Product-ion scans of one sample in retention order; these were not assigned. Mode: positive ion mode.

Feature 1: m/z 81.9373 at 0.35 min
67.0196: 39
65.0022: 34
57.9356: 36
56.9656: 47
56.9423: 221
56.0513: 39
55.9352: 1000
52.9392: 14
50.0141: 220

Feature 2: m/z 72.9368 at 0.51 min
72.9344: 1000
55.9361: 601

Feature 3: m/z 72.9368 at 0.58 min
72.9355: 1000
59.0747: 270
56.9397: 251

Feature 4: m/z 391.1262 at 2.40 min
391.1260: 1000
376.1202: 62
362.2682: 34
334.8253: 26
302.8239: 59
288.0774: 16
254.1944: 69
216.0948: 55
189.1133: 16
109.1037: 73
98.0944: 43
89.0597: 109
71.0837: 32
60.0547: 63

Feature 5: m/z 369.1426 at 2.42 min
369.1402: 945
355.2069: 103
353.1461: 59
352.1404: 58
351.1297: 1000
335.1672: 22
332.8354: 15
323.1173: 20
308.0326: 25
250.9922: 18
174.9346: 19
133.0836: 20
89.0576: 116

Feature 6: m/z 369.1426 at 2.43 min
294.0688: 156
281.0804: 127
254.0505: 51
253.1187: 99
251.0757: 38
241.0837: 40
223.0876: 55
207.0632: 54
183.1601: 40
158.0932: 89
155.0804: 109
133.0228: 68
124.0893: 61
101.0687: 40
99.9418: 82
89.0573: 151
84.0675: 98
83.0593: 1000

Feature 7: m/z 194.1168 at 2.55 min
194.1144: 1000
179.1426: 95
152.0723: 48
137.0919: 7
135.0402: 516
125.9046: 21
107.0527: 44
83.0804: 113
67.0541: 28
58.0649: 186

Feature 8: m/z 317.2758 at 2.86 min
317.2798: 1000
303.1492: 54
301.2198: 52
300.2285: 14
299.2134: 70
278.9560: 29
274.1583: 23
257.2624: 209
256.2684: 140
256.2239: 21
205.1170: 65
205.0924: 41
183.8444: 38
173.0966: 53
159.1163: 71
133.0869: 51
70.0648: 220

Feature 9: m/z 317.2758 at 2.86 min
301.2657: 187
297.9222: 94
282.2643: 234
275.1411: 52
274.2694: 100
274.0986: 50
257.2657: 111
256.2623: 1000
230.2508: 235
225.0484: 73
150.0880: 57
149.0986: 166
127.0927: 73
88.0811: 251
88.0394: 290
84.0839: 180
70.0468: 86
61.0444: 163

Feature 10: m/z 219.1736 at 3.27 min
204.1424: 204
203.1348: 1000
175.1432: 121
163.0349: 152
153.0661: 144
149.0535: 110
145.0936: 120
135.0758: 286
133.0986: 319
131.0840: 124
123.0760: 139
119.0801: 255
105.0672: 181
93.0648: 194
77.0353: 155
71.0460: 528
67.0493: 131
58.0620: 277

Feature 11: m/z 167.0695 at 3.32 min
150.0863: 28
149.0804: 78
139.0572: 45
123.1020: 25
122.0895: 22
122.0515: 49
121.0816: 18
121.0492: 490
105.0846: 22
96.0725: 82
95.0694: 1000
93.0535: 80
78.0589: 56
77.0577: 451
67.0740: 33
65.0561: 96
55.0726: 32
52.0444: 33

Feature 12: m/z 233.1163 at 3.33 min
217.1029: 15
206.1470: 157
205.1451: 1000
174.9892: 25
152.0905: 13
150.0909: 58
149.0816: 604
121.0520: 60
73.1022: 40
69.0508: 93
57.0852: 53

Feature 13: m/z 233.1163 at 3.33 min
206.1438: 83
205.1432: 203
199.0934: 48
189.1462: 21
180.1215: 24
179.0882: 28
177.1138: 117
152.1418: 93
151.0865: 89
150.0854: 117
149.0814: 1000
132.1013: 56
121.0487: 208
93.0520: 64
69.0511: 252
65.0557: 33
57.0855: 87
53.0537: 91

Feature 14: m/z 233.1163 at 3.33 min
190.0839: 31
175.0807: 61
149.0782: 59
133.1194: 44
122.0521: 95
121.0495: 1000
115.0754: 56
109.0833: 82
97.9739: 25
93.0539: 798
91.0714: 116
69.0526: 195
65.0558: 226
57.0837: 83
55.0745: 38

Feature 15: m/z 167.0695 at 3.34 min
151.1392: 22
150.0864: 33
149.0828: 127
139.0585: 47
124.1072: 21
123.1014: 133
121.0499: 78
96.0723: 84
95.0698: 1000
93.0552: 53
77.0581: 98
67.0722: 61

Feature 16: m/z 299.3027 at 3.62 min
299.3042: 583
297.7473: 20
284.2833: 33
283.2806: 314
282.2776: 1000
260.8419: 25
255.8592: 15
254.8769: 33
119.0835: 11
61.0778: 27

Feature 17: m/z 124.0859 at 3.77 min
69.0543: 342
68.9369: 495
68.0224: 345
67.9346: 487
66.0308: 218
59.9271: 103
58.0312: 251
57.9341: 1000
55.9353: 483
52.9454: 45
52.0291: 328

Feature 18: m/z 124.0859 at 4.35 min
124.0870: 1000
99.0422: 11
96.9342: 135
84.0636: 81
83.0592: 309
67.9349: 278
66.0341: 40
57.9349: 680
55.0523: 61
52.9460: 137
51.9394: 186

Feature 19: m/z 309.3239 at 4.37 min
309.3279: 1000
296.0880: 20
266.9911: 20
217.8068: 8
175.0761: 26
163.1417: 33
127.1015: 38
81.0684: 61
57.0708: 18

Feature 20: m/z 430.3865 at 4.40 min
430.3875: 1000
417.9815: 9
416.2454: 12
344.0465: 22
344.0056: 12
343.0102: 54
342.0595: 10
342.0111: 89
341.0144: 33
311.2916: 198
208.0290: 12
207.0269: 17
148.0695: 12
147.0578: 10
135.0868: 17

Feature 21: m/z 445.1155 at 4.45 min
443.2093: 111
265.8062: 133
258.8608: 143
238.8206: 373
223.0624: 129
208.8191: 248
207.0300: 152
185.0927: 165
173.0321: 138
172.8795: 151
168.8697: 147
147.0644: 184
119.0854: 165
107.0816: 130
92.0648: 199
81.0325: 169
73.0474: 1000
57.0694: 140

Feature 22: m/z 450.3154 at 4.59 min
450.3179: 1000
422.2006: 54
404.7909: 68
393.0797: 65
362.3247: 50
361.3316: 53
360.3213: 463
358.3048: 135
347.2114: 48
334.2369: 156
310.3067: 44
291.1301: 49
284.2686: 63
279.1066: 58
227.2283: 53
196.0755: 56
189.0811: 109
55.0520: 47

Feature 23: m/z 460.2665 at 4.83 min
460.2679: 409
417.2203: 66
416.2191: 327
415.2101: 1000
348.1833: 67
281.1364: 285
279.1302: 38
252.1404: 65
136.0836: 62
135.0814: 55
134.0665: 112
133.0629: 50
129.0533: 111
127.0356: 96
121.8550: 92
120.0894: 56
119.0865: 888
97.0299: 64

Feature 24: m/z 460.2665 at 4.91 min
460.2669: 844
455.3246: 93
444.8256: 58
417.2136: 46
416.2170: 147
415.2087: 1000
363.2968: 55
338.2841: 34
318.1978: 50
295.1158: 42
282.1423: 134
281.1395: 240
210.1117: 64
197.1152: 48
149.0567: 50
127.1136: 46
120.0869: 99
119.0864: 797

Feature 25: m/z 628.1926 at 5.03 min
357.0618: 112
356.0679: 99
355.0663: 325
342.0222: 74
341.0231: 133
282.0505: 140
281.0501: 422
269.0017: 80
268.0042: 126
266.9985: 379
224.0613: 179
223.0619: 321
207.0352: 129
151.0445: 86
149.0441: 127
105.0309: 72
74.0485: 195
73.0472: 1000

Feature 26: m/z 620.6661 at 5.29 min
620.6686: 1000
617.2795: 5
605.0564: 7
579.5626: 12
579.5426: 21
577.3729: 19
538.5333: 10
407.3975: 10

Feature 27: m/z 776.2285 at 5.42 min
776.2255: 1000
743.1877: 193
742.1842: 199
741.1935: 165
503.1056: 233
448.1124: 126
447.1115: 154
446.1175: 192
445.1167: 460
429.0811: 125
389.1053: 108
373.0986: 139
372.1001: 321
371.1001: 827
355.0642: 271
297.0773: 307
281.0504: 133
223.0609: 177

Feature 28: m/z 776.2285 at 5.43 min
504.1024: 117
446.1184: 147
445.1135: 359
430.0841: 124
429.0859: 346
374.0949: 185
373.1032: 221
372.0985: 360
371.0978: 1000
356.0659: 208
355.0691: 376
298.0761: 191
297.0791: 286
282.0439: 217
281.0481: 368
223.0598: 347
221.0816: 130
73.0465: 187

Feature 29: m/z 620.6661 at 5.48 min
620.6680: 1000
608.0887: 16
579.6758: 7
579.5343: 6
453.7134: 6

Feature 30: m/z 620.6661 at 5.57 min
620.6709: 1000
605.5242: 7
577.5333: 6
518.5458: 18
511.8460: 15
338.3618: 19
59.0612: 9

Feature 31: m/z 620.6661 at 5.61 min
620.6695: 1000
575.4891: 11
565.5744: 6
448.7728: 7
319.9874: 16
264.2734: 12
57.0689: 17

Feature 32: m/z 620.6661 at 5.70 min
620.6673: 1000
616.7727: 5
461.9375: 17
449.4969: 6
312.3311: 7
148.9241: 5

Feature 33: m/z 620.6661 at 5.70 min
620.6686: 1000
617.1537: 8
617.0281: 7
511.2523: 8
497.2686: 11
446.2844: 12
368.3879: 18
312.3204: 19
299.2951: 10
289.2240: 8
158.9629: 20
96.0769: 9
86.0968: 17
74.0972: 19
60.0416: 25

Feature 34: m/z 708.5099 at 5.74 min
708.5142: 1000
666.4589: 10
665.4537: 18
664.4530: 113
664.2745: 8
663.4575: 196
608.3949: 19
607.3904: 52
552.3340: 9
551.3220: 32
496.2663: 5
495.2607: 23
423.1102: 6
383.1344: 8
102.0272: 6

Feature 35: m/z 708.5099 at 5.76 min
708.5170: 1000
665.4536: 29
664.5679: 6
664.4584: 103
663.4558: 250
608.3922: 31
607.4216: 15
607.3873: 34
552.3204: 18
551.3279: 26
495.2646: 11
492.4150: 5
290.8768: 6

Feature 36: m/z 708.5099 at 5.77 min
708.5121: 1000
666.4702: 10
665.4481: 39
664.4570: 120
663.4550: 310
608.3891: 14
607.3873: 25
551.3270: 24
439.1907: 7

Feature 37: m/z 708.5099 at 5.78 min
663.4593: 14
609.3956: 35
608.4452: 16
608.3918: 109
607.3907: 236
554.3332: 17
553.3318: 49
552.3288: 345
551.3271: 688
497.2711: 76
496.2691: 212
495.2666: 1000
441.2088: 27
440.2044: 65
439.2001: 213
383.1357: 84
327.0839: 15
57.0697: 149

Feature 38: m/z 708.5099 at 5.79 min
708.5153: 99
666.4682: 15
665.4607: 66
664.4592: 518
663.9274: 11
663.4568: 1000
609.4797: 12
609.3987: 27
608.3929: 137
607.3941: 249
565.5026: 11
553.3453: 11
552.3295: 32
551.3270: 108
495.2628: 30
57.0697: 17

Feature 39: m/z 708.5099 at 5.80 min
708.5131: 1000
703.8169: 6
666.4528: 7
665.4719: 26
664.4590: 113
663.5702: 6
663.4512: 223
609.4038: 7
608.3856: 22
607.4483: 7
607.3884: 60
595.6688: 9
551.3208: 12
495.2749: 12
493.0638: 16
439.1914: 7
386.7021: 7
383.1396: 9

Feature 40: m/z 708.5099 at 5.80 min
708.5112: 178
665.4569: 138
664.9581: 17
664.6371: 15
664.4581: 425
663.4548: 1000
609.3979: 29
608.3949: 87
607.3921: 253
563.1624: 18
552.3217: 64
551.3323: 54
497.2693: 14
496.2592: 21
495.2621: 60
439.1953: 26
383.1345: 22
159.1680: 19

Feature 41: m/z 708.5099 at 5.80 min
663.4541: 18
609.8457: 19
609.3902: 36
608.3918: 113
607.3881: 169
554.3564: 21
553.3339: 72
552.3329: 238
551.3269: 612
523.2929: 20
497.2726: 63
496.2670: 389
495.2646: 1000
440.1996: 55
439.2022: 234
383.1367: 93
363.1656: 18
57.0693: 20

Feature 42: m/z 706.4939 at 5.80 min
663.4464: 37
608.3939: 121
607.3891: 225
553.3217: 16
552.3273: 220
551.3290: 648
497.2708: 31
496.2669: 242
495.2640: 1000
441.2021: 14
440.2001: 35
439.2014: 179
383.1361: 42
327.0758: 11
57.0697: 80

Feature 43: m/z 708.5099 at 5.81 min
708.5124: 1000
667.4697: 8
666.4811: 17
665.7200: 9
665.4629: 36
664.4526: 92
663.4515: 335
663.0729: 8
631.9547: 12
607.3882: 55
607.0750: 7
571.3159: 9
552.3208: 16
551.3231: 46
496.2743: 22
495.2677: 42
469.9713: 18
383.1368: 24

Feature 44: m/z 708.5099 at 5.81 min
708.5099: 204
666.4763: 92
665.4540: 123
664.4575: 701
663.4534: 1000
618.7089: 22
609.3953: 48
608.3904: 196
607.4380: 53
607.3832: 321
553.3519: 23
552.3256: 74
551.3249: 108
495.2913: 35
495.2664: 55
457.3842: 25
439.1998: 35
394.7349: 30

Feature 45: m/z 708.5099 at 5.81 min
663.4584: 21
608.3917: 89
607.4384: 54
607.3838: 343
553.3359: 81
553.0098: 25
552.3337: 212
551.3267: 996
498.2726: 30
497.2696: 121
496.2677: 455
495.2651: 1000
440.2014: 140
439.2021: 125
384.1576: 38
383.1323: 82
327.0820: 55
57.0695: 153

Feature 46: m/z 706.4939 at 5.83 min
665.4515: 59
664.4541: 494
663.4526: 1000
609.3893: 11
608.3892: 55
607.3894: 197
552.3266: 35
551.3290: 55
496.2636: 11
495.2674: 16

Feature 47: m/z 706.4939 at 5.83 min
664.4669: 20
663.4536: 27
608.3934: 107
607.3919: 294
553.3329: 19
552.3332: 227
551.3291: 632
497.2702: 27
496.2673: 292
495.2647: 1000
440.2114: 40
439.2017: 179
405.3442: 16
383.1418: 20
147.1143: 23
99.0419: 14
90.9763: 23
57.0686: 130

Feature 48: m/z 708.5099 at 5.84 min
708.5095: 1000
665.7229: 9
665.4545: 59
664.4534: 129
664.2764: 9
663.8484: 11
663.4515: 299
635.0887: 14
616.7335: 15
609.3910: 16
608.3978: 17
607.4154: 31
607.3867: 21
553.3251: 12
551.3319: 46
495.2691: 29
439.1923: 24
416.7479: 13

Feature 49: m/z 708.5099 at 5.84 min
708.5126: 194
690.6055: 38
666.4613: 21
665.4594: 212
664.5345: 18
664.4561: 732
663.4523: 1000
610.4026: 26
609.4553: 18
609.3959: 27
608.4025: 118
607.3923: 335
552.3431: 28
551.3262: 111
495.2637: 81
439.1969: 48
249.1265: 21
203.1181: 28

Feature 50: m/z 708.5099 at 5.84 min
663.4461: 55
609.4017: 34
608.3996: 91
607.3890: 221
553.3459: 44
552.3317: 360
551.3265: 567
549.0131: 31
497.2663: 189
496.2701: 440
495.2634: 1000
440.2005: 88
439.2007: 240
384.1434: 28
383.1370: 128
345.1226: 47
109.0980: 35
57.0701: 138

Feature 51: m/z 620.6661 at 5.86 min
620.6707: 1000
579.5787: 13
579.5378: 10
567.3038: 8
522.6930: 6
343.7090: 5
291.7190: 5
93.0679: 10

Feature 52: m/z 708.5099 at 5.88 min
708.5078: 1000
699.1758: 29
666.4566: 21
665.8185: 20
665.4630: 48
664.5245: 8
664.4468: 185
663.4493: 346
659.6309: 21
613.2444: 16
608.3891: 24
607.3928: 87
552.3395: 18
551.3307: 52
496.2672: 24
495.2623: 46
284.9901: 15

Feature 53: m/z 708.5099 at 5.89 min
708.5101: 137
666.4516: 117
665.4569: 303
664.4584: 576
664.2759: 43
663.4531: 1000
609.3987: 83
608.3902: 126
607.3890: 462
551.3242: 133
547.5297: 48
522.3749: 42
495.2647: 242
439.2019: 79
357.0485: 36
221.0804: 35
117.9599: 39
84.0790: 55

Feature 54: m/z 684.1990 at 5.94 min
684.2013: 1000
681.1625: 18
655.4999: 27
515.8091: 30
469.4284: 151
445.1252: 35
430.0909: 116
429.0919: 196
427.1414: 23
400.9815: 67
355.0671: 153
342.0154: 46
341.0187: 22
282.2583: 14
266.9974: 67
221.0820: 124

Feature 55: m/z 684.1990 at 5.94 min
684.1968: 485
475.0048: 119
431.0828: 521
430.0858: 808
429.0882: 1000
400.9744: 146
373.0948: 168
358.0648: 148
356.0660: 419
355.0708: 750
342.0141: 110
341.0177: 628
295.1032: 470
281.0461: 277
222.0823: 195
221.0830: 408
157.1031: 180
86.0957: 180

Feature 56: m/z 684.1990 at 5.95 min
481.4077: 250
401.9779: 293
367.1503: 269
355.0728: 209
344.0054: 290
342.0180: 329
341.0130: 1000
281.0468: 338
267.1304: 210
267.0001: 195
239.1356: 190
221.0840: 480
207.0282: 458
147.0637: 303
81.0333: 296
73.0466: 703
61.9661: 221
61.9399: 947

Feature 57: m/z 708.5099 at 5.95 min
708.5130: 1000
704.6168: 25
668.2026: 18
665.4614: 13
664.4909: 21
664.4490: 107
664.3469: 10
663.4478: 428
609.3954: 28
607.3906: 91
563.7260: 36
551.3277: 27
495.2610: 42
429.0843: 19

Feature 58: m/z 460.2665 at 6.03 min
418.2134: 57
415.2049: 144
376.2519: 44
347.1879: 41
282.1433: 40
281.1678: 38
271.3235: 22
251.2072: 31
226.9473: 33
165.0916: 38
147.0629: 32
136.0820: 112
135.0815: 212
134.0625: 26
120.0902: 130
119.0860: 1000
81.0348: 28
69.0327: 43

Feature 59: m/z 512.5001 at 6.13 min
512.5009: 1000
425.9661: 24
417.9695: 52
391.1614: 25
379.2921: 32
378.9953: 24
361.1901: 21
311.3000: 43
284.2948: 28
284.2630: 57
283.2593: 314
257.2611: 20
256.2618: 230
255.2291: 34
133.0894: 34
90.9759: 39
89.0578: 31
70.0647: 63

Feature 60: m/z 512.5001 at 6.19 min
512.5019: 1000
466.3973: 17
425.4815: 14
284.2639: 40
283.2653: 96
274.2696: 57
257.2716: 66
256.2594: 426
239.2385: 37
237.1116: 38
228.2285: 53
71.0835: 35

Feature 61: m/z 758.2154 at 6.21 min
415.0346: 209
355.0684: 290
343.0095: 153
342.0166: 210
341.0207: 557
327.9642: 195
326.9668: 104
283.0512: 181
282.0534: 370
281.0509: 933
268.9908: 113
223.0621: 106
221.0847: 578
207.0316: 392
149.0626: 192
149.0445: 108
147.0674: 901
73.0474: 1000

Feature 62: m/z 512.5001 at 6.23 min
417.3422: 70
311.2994: 44
283.2634: 470
274.2767: 55
257.2739: 208
256.2600: 1000
230.2411: 61
228.2321: 83
212.2395: 44
102.0915: 185
101.0733: 44
89.0579: 63
88.0779: 66
87.0461: 83
85.1019: 97
69.0740: 47
58.0746: 61
57.0722: 163

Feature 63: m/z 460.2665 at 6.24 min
442.4054: 64
415.2099: 125
385.3112: 43
331.2072: 28
281.1355: 71
204.1519: 25
196.1368: 30
147.0670: 58
136.0815: 116
135.0811: 335
134.0756: 85
133.0659: 121
129.0527: 132
120.0902: 128
119.0873: 1000
111.0430: 149
99.0440: 76
85.0314: 55

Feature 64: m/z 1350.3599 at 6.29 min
1350.3611: 1000
1346.2971: 133
1343.3053: 79
1336.3435: 29
1334.3250: 128
1079.5942: 80
506.3843: 43
505.1052: 102
504.0955: 180
429.1074: 174
415.0327: 172
356.0659: 76
355.1133: 132
355.0671: 294
281.0475: 221
221.0853: 401
101.0355: 36
77.0897: 150

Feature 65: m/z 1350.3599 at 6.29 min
1350.3591: 534
726.1572: 106
504.1038: 174
503.1063: 138
431.0838: 194
430.0951: 158
429.0924: 686
369.1419: 169
369.1222: 207
359.0746: 106
355.0706: 854
297.9630: 737
295.1007: 126
283.0624: 159
281.0483: 1000
222.0941: 101
221.0864: 615
73.0471: 165

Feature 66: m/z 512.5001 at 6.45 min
512.5060: 1000
480.2703: 70
327.2089: 61
283.2644: 181
257.2660: 18
256.2705: 273
255.2396: 120
175.1292: 62
72.0878: 262
57.0698: 101

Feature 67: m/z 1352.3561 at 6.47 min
1352.3633: 1000
1346.1930: 9
1345.2048: 37
1344.8868: 18
1344.5629: 74
1343.4465: 32
1337.3019: 28
1319.2875: 20
1198.9161: 56
1104.4165: 100
503.1170: 35
430.0883: 84
429.1136: 43
357.0830: 155
356.0702: 36
355.0670: 102
221.0857: 86

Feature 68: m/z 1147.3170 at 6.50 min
1147.3137: 1000
1144.2175: 96
1115.3138: 247
1114.3228: 297
1113.3169: 296
979.0868: 480
521.1449: 225
445.1119: 498
430.0971: 524
371.0891: 105
356.0773: 255
267.0015: 228

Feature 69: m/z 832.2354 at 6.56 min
832.2379: 335
506.1102: 59
505.1019: 66
503.1065: 114
489.0624: 58
430.0891: 87
429.0850: 96
369.1152: 65
357.0687: 135
356.0699: 267
355.0692: 1000
341.0171: 102
295.1006: 125
282.0553: 60
281.0504: 249
222.0823: 68
221.0850: 417
73.0476: 64

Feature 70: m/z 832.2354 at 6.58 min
832.2349: 1000
748.1113: 28
693.4907: 77
577.1200: 74
555.7280: 32
505.0955: 44
503.1001: 21
429.0995: 82
416.0310: 30
415.0476: 29
357.0581: 41
356.0780: 54
355.0696: 302
341.0164: 77
282.0490: 36
281.0512: 55
255.1213: 27
221.0839: 130

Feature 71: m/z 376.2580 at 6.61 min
376.2602: 1000
291.9780: 87
249.1448: 29
242.9373: 92
241.0255: 49

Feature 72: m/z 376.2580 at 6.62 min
302.1822: 152
293.1967: 101
291.1160: 50
275.1748: 137
219.1141: 40
218.1354: 106
209.1461: 100
209.1270: 15
208.1417: 90
155.0822: 62
134.0691: 21
126.0520: 188
108.0529: 151
107.0904: 81
105.0307: 89
79.0541: 36
57.0706: 1000

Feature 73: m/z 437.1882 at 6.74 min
437.1884: 1000
433.0818: 34
365.8044: 30
348.2549: 38
332.2552: 24
317.9645: 40
303.1130: 41
88.0216: 50
69.0692: 30

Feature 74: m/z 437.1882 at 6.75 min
431.0111: 361
422.3508: 342
408.1803: 52
304.1191: 1000
303.8111: 160
270.3132: 620
214.2573: 451
157.0982: 459
119.0844: 185
88.0217: 949

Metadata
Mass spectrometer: 6545 Quadrupole Time-of-Flight (Agilent)
Preparation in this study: Fungi grown on solid agar plates, extracted with EtOAc, analysed by LC-MS on an Agilent 6545 Q-TOF in positive mode.
Study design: Comparative GNPS molecular networking of extracts from many co-isolated fish gut-derived fungi guided discovery of scopularide lipodepsipeptides. This dataset includes extracts of Scopulariopsis sp. CMB-F115 and medium blanks.
This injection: run type: medium control
Project: CMB-F115 Scopulariopsis Lipodepsipeptides
MassIVE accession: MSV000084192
